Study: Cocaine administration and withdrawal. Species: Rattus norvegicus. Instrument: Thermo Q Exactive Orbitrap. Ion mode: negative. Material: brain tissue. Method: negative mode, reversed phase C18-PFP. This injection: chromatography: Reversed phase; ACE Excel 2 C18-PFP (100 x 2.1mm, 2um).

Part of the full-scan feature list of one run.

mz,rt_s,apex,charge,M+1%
940.7,339,2.1e4,-,-
893.4,339,1.6e4,1,53
896.6,339,1.6e4,-,-
326.8,339,1.4e4,-,-
630.6,339,9.4e3,-,-
816.1,339,8.0e3,-,-
676.5,339,7.7e3,-,-
776.2,339,7.6e3,-,-
249.2,339,7.6e3,-,-
736.5,339,3.0e4,-,-
392.3,339,1.9e4,-,-
423.4,339,1.3e4,-,-
944.4,339,1.1e4,-,-
673.2,339,1.1e4,-,-
912.0,339,9.8e3,-,-
324.4,339,9.3e3,-,-
702.7,339,8.7e3,-,-
502.4,339,8.7e3,-,-
291.3,339,6.7e3,-,-
863.8,339,6.6e3,-,-
508.5,340,3.9e4,-,-
257.2,340,3.1e4,-,-
219.2,340,2.8e4,1,24
903.3,340,2.3e4,-,-
905.5,340,2.3e4,-,-
393.1,340,1.3e4,-,-
942.9,340,1.2e4,-,-
959.3,340,1.2e4,-,-
543.7,340,1.2e4,-,-
143.1,340,1.1e4,-,-
927.5,340,1.1e4,-,-
733.3,340,9.4e3,-,-
952.6,340,9.3e3,-,-
735.8,340,9.1e3,-,-
367.3,340,9.0e3,-,-
975.8,340,8.2e3,-,-
713.4,340,6.8e3,-,-
758.4,340,6.7e3,-,-
784.7,340,5.8e3,-,-
561.6,340,3.3e4,-,-
583.9,340,2.3e4,-,-
677.1,340,1.2e4,1,49
683.9,340,1.1e4,-,-
289.3,340,1.0e4,-,-
985.8,340,9.7e3,-,-
988.0,340,9.2e3,-,-
890.2,341,3.1e4,-,-
535.9,341,1.4e4,-,-
637.0,341,1.3e4,-,-
931.4,341,1.2e4,-,-
845.3,341,9.9e3,-,-
992.7,341,8.7e3,-,-
536.8,341,8.1e3,-,-
847.2,341,7.2e3,-,-
498.9,341,6.7e3,-,-
598.4,341,6.5e3,-,-
921.4,341,6.1e3,-,-
682.4,341,5.8e3,-,-
737.5,341,1.5e4,-,-
618.5,341,1.4e4,-,-
397.1,341,1.2e4,-,-
686.8,341,1.1e4,-,-
882.3,341,9.1e3,-,-
528.3,341,7.7e3,-,-
913.4,341,7.3e3,-,-
779.3,341,7.0e3,-,-
531.5,341,6.6e3,-,-
841.9,341,5.8e3,-,-
790.7,342,1.2e4,-,-
576.0,342,1.1e4,-,-
929.2,342,1.1e4,-,-
553.4,342,1.0e4,-,-
974.3,342,9.2e3,1,67
692.7,342,8.8e3,-,-
850.4,342,8.6e3,-,-
755.1,342,7.2e3,-,-
396.5,342,7.2e3,-,-
783.7,342,6.4e3,-,-
786.4,342,6.2e3,-,-
721.5,342,5.7e3,-,-
832.5,342,3.3e4,-,-
773.5,342,2.8e4,-,-
877.3,342,2.3e4,1,63
962.1,342,1.3e4,1,95
796.0,342,1.1e4,-,-
696.8,342,1.1e4,-,-
729.6,342,1.0e4,-,-
967.0,342,9.0e3,-,-
883.5,342,8.9e3,-,-
906.2,342,8.3e3,-,-
927.1,342,7.9e3,-,-
626.6,342,7.5e3,-,-
922.6,342,7.3e3,-,-
750.5,342,6.2e3,-,-
250.7,342,6.0e3,-,-
441.4,342,5.8e3,-,-
594.0,342,2.8e4,-,-
580.1,342,2.6e4,-,-
772.0,342,2.1e4,-,-
581.2,342,1.6e4,-,-
892.1,342,1.2e4,-,-
604.4,342,9.1e3,-,-
870.8,342,9.1e3,-,-
959.8,342,8.5e3,-,-
945.8,342,8.0e3,-,-
778.7,342,7.9e3,-,-
822.5,342,7.2e3,-,-
954.9,342,6.8e3,-,-
529.6,342,6.0e3,-,-
819.5,343,1.8e4,-,-
823.4,343,1.0e4,-,-
924.8,343,1.0e4,-,-
245.2,343,9.3e3,-,-
734.2,343,9.1e3,-,-
907.8,343,8.8e3,-,-
639.0,343,8.5e3,-,-
842.3,343,6.3e3,-,-
421.4,343,6.0e3,-,-
820.2,343,2.1e4,-,-
657.5,343,1.4e4,-,-
856.7,343,1.1e4,-,-
892.8,343,1.1e4,-,-
683.4,343,1.1e4,-,-
534.7,343,8.6e3,-,-
652.7,343,7.9e3,-,-
709.3,343,7.4e3,-,-
871.5,343,7.3e3,-,-
642.0,343,7.0e3,-,-
671.6,343,6.4e3,-,-
272.9,343,5.9e3,-,-
437.5,343,5.7e3,-,-
137.0,343,5.7e3,-,-
335.4,344,2.2e4,-,-
667.6,344,1.2e4,-,-
391.5,344,1.0e4,-,-
654.6,344,6.7e3,-,-
575.7,344,1.9e4,1,31
681.5,344,1.3e4,-,-
666.7,344,1.2e4,-,-
381.6,344,7.3e3,-,-
993.9,344,6.1e3,-,-
536.4,345,2.7e4,1,43
689.5,345,2.7e4,-,-
401.4,345,2.2e4,1,44
956.3,345,2.2e4,-,-
500.3,345,2.0e4,-,-
543.3,345,1.5e4,-,-
909.1,345,1.3e4,-,-
544.9,345,1.0e4,-,-
814.7,345,9.3e3,-,-
361.4,345,7.9e3,-,-
356.8,345,7.8e3,-,-
375.1,345,7.7e3,-,-
709.7,345,7.3e3,-,-
597.4,345,7.2e3,-,-
558.0,345,7.1e3,-,-
529.2,345,7.0e3,-,-
393.6,345,6.7e3,-,-
707.7,345,5.9e3,-,-
617.4,345,3.1e4,-,-
544.0,345,1.4e4,-,-
535.7,345,1.1e4,-,-
598.1,345,9.7e3,-,-
669.4,345,9.0e3,-,-
587.3,345,8.3e3,-,-
897.9,345,6.5e3,-,-
764.7,345,6.2e3,-,-
687.7,345,2.0e4,-,-
603.4,345,1.6e4,-,-
676.7,345,1.5e4,-,-
710.1,345,1.4e4,-,-
631.2,345,1.4e4,-,-
775.7,345,1.2e4,-,-
733.6,345,1.0e4,-,-
574.9,345,7.3e3,-,-
671.2,345,7.0e3,-,-
823.0,345,6.9e3,-,-
722.3,345,6.7e3,-,-
751.6,345,6.4e3,-,-
777.4,345,6.2e3,-,-
746.5,345,6.2e3,-,-
961.2,345,6.0e3,-,-
818.2,346,3.4e4,-,-
915.2,346,2.2e4,-,-
655.4,346,1.9e4,-,-
686.7,346,1.8e4,-,-
693.5,346,1.5e4,-,-
496.4,346,1.4e4,-,-
636.0,346,1.4e4,-,-
336.5,346,1.3e4,-,-
776.0,346,1.3e4,-,-
794.2,346,1.3e4,-,-
845.4,346,1.0e4,-,-
400.7,346,9.9e3,-,-
821.2,346,9.5e3,-,-
643.6,346,8.8e3,-,-
984.0,346,8.7e3,-,-
804.5,346,8.3e3,-,-
354.5,346,7.5e3,-,-
809.1,346,7.4e3,-,-
994.6,346,6.9e3,-,-
376.7,346,6.5e3,-,-
992.0,346,6.2e3,-,-
610.2,346,5.7e3,-,-
656.7,346,3.3e4,-,-
685.5,346,2.2e4,-,-
735.2,346,2.1e4,-,-
846.3,346,1.5e4,-,-
677.5,346,1.2e4,-,-
935.6,346,1.1e4,-,-
934.4,346,1.1e4,-,-
684.3,346,1.0e4,-,-
898.9,346,9.3e3,-,-
498.7,346,9.1e3,-,-
265.1,346,8.4e3,-,-
607.9,346,8.3e3,-,-
371.4,346,8.2e3,-,-
870.9,346,8.2e3,-,-
502.4,346,7.4e3,-,-
739.6,346,7.2e3,-,-
987.7,346,6.8e3,-,-
712.0,346,6.7e3,-,-
306.4,346,6.6e3,-,-
721.2,347,2.4e4,-,-
323.4,347,1.9e4,-,-
918.2,347,1.7e4,-,-
854.4,347,1.3e4,-,-
556.0,347,1.3e4,-,-
433.3,347,1.1e4,-,-
814.3,347,1.0e4,-,-
250.7,347,9.2e3,-,-
828.5,347,8.8e3,-,-
534.5,347,8.3e3,-,-
928.2,347,8.1e3,-,-
183.1,347,7.7e3,-,-
824.1,347,6.3e3,-,-
882.5,347,6.1e3,-,-
663.8,347,3.4e4,1,49
593.4,347,3.2e4,-,-
579.5,347,2.2e4,-,-
417.9,347,2.0e4,-,-
644.4,347,1.7e4,-,-
563.9,347,1.6e4,-,-
748.6,347,1.3e4,-,-
707.4,347,1.2e4,-,-
758.9,347,1.1e4,-,-
863.1,347,1.0e4,-,-
705.4,347,9.6e3,-,-
706.5,347,9.5e3,-,-
708.2,347,9.4e3,-,-
990.9,347,8.9e3,-,-
850.5,347,8.6e3,-,-
787.5,347,8.5e3,-,-
756.6,347,8.1e3,-,-
637.5,347,7.6e3,-,-
754.7,347,7.5e3,-,-
599.3,347,6.7e3,1,61
466.4,347,6.7e3,-,-
682.0,347,6.7e3,-,-
894.4,347,6.3e3,-,-
407.1,348,3.7e4,1,38
374.5,348,3.5e4,-,-
888.5,348,3.2e4,-,-
685.8,348,2.4e4,-,-
239.3,348,1.5e4,-,-
501.3,348,1.4e4,-,-
647.6,348,1.4e4,-,-
985.9,348,1.4e4,-,-
851.6,348,1.3e4,-,-
700.1,348,1.2e4,-,-
651.2,348,1.1e4,-,-
769.2,348,1.1e4,1,64
691.5,348,1.0e4,-,-
803.0,348,1.0e4,-,-
776.7,348,9.9e3,1,57
867.6,348,9.1e3,1,60
857.0,348,8.9e3,-,-
493.4,348,8.1e3,-,-
520.6,348,7.9e3,-,-
974.0,348,7.4e3,-,-
970.3,348,7.3e3,-,-
726.6,348,7.0e3,-,-
271.3,348,6.6e3,-,-
807.2,348,6.2e3,-,-
653.4,348,6.0e3,-,-
819.3,348,2.0e4,-,-
896.7,348,1.8e4,-,-
635.6,348,1.4e4,1,55
251.1,348,1.4e4,-,-
632.1,348,1.3e4,-,-
852.0,348,1.3e4,1,65
843.9,348,1.1e4,-,-
822.2,348,1.1e4,-,-
416.2,348,9.9e3,-,-
993.2,348,7.0e3,-,-
554.3,348,6.9e3,-,-
849.1,348,6.7e3,-,-
228.7,348,6.7e3,-,-
449.5,348,5.9e3,-,-
123.0,348,5.8e3,-,-
747.6,348,1.7e4,-,-
981.9,348,1.6e4,-,-
855.5,348,1.1e4,-,-
997.5,348,1.0e4,-,-
996.1,348,9.0e3,-,-
939.3,348,8.6e3,-,-
357.1,348,8.0e3,-,-
976.7,348,6.8e3,-,-
781.7,348,6.1e3,-,-
459.4,349,3.7e4,1,37
773.8,349,1.7e4,-,-
773.0,349,1.1e4,-,-
882.0,349,1.1e4,-,-
992.8,349,1.0e4,-,-
734.7,349,1.3e4,1,75
803.1,349,9.9e3,-,-
969.4,349,9.2e3,-,-
884.0,349,7.4e3,-,-
523.4,349,6.5e3,-,-
869.7,349,6.5e3,-,-
601.4,349,6.4e3,-,-
632.9,350,1.8e4,-,-
650.7,350,1.1e4,-,-
919.5,350,1.1e4,-,-
987.3,350,1.0e4,1,93
720.6,350,1.0e4,-,-
988.8,350,9.1e3,-,-
986.3,350,7.7e3,-,-
568.2,350,7.7e3,-,-
768.2,350,7.1e3,-,-
984.5,350,5.6e3,-,-
291.3,350,3.0e4,1,18
860.5,350,2.3e4,-,-
349.7,350,2.2e4,-,-
352.2,350,2.0e4,-,-
91.0,350,1.9e4,-,-
227.2,350,1.8e4,-,-
383.1,350,1.8e4,-,-
273.2,350,1.6e4,-,-
712.5,350,1.6e4,-,-
353.1,350,1.5e4,-,-
392.9,350,1.4e4,-,-
556.2,350,1.2e4,-,-
980.4,350,1.1e4,-,-
962.5,350,1.1e4,-,-
730.6,350,1.1e4,-,-
990.4,350,1.0e4,-,-
786.4,350,9.7e3,-,-
755.7,350,7.7e3,-,-
229.1,350,7.3e3,-,-
440.6,350,7.0e3,-,-
872.3,350,6.9e3,-,-
741.5,350,6.5e3,-,-
382.6,351,1.8e4,-,-
630.6,351,1.4e4,-,-
973.0,351,1.4e4,-,-
878.2,351,1.3e4,-,-
822.4,351,1.0e4,-,-
692.7,351,8.4e3,-,-
866.7,351,8.2e3,-,-
521.9,351,6.7e3,-,-
898.1,351,2.0e4,1,59
129.0,351,1.6e4,-,-
892.2,351,1.4e4,1,77
774.7,351,1.3e4,-,-
981.2,351,1.3e4,-,-
397.2,351,1.3e4,-,-
975.1,351,1.1e4,-,-
977.1,351,1.0e4,-,-
942.0,351,1.0e4,-,-
437.5,351,9.4e3,-,-
293.3,351,9.3e3,-,-
968.4,351,9.2e3,-,-
854.9,351,8.1e3,-,-
793.7,351,8.1e3,-,-
765.2,351,8.1e3,-,-
940.6,351,7.6e3,-,-
669.1,351,7.3e3,-,-
600.7,351,6.9e3,-,-
800.0,351,6.9e3,-,-
428.6,351,6.9e3,-,-
931.2,352,2.7e4,-,-
964.3,352,1.3e4,-,-
700.5,352,1.1e4,-,-
693.2,352,1.0e4,-,-
899.7,352,9.8e3,-,-
797.2,352,9.6e3,-,-
696.6,352,8.0e3,-,-
639.6,352,7.4e3,-,-
801.3,352,7.2e3,-,-
680.6,352,6.9e3,-,-
853.6,352,6.4e3,-,-
802.1,352,6.1e3,-,-
812.7,352,5.7e3,-,-
849.5,352,1.6e4,-,-
795.5,352,1.6e4,-,-
925.4,352,1.5e4,-,-
706.8,352,1.2e4,-,-
829.5,352,1.1e4,-,-
763.6,352,1.1e4,-,-
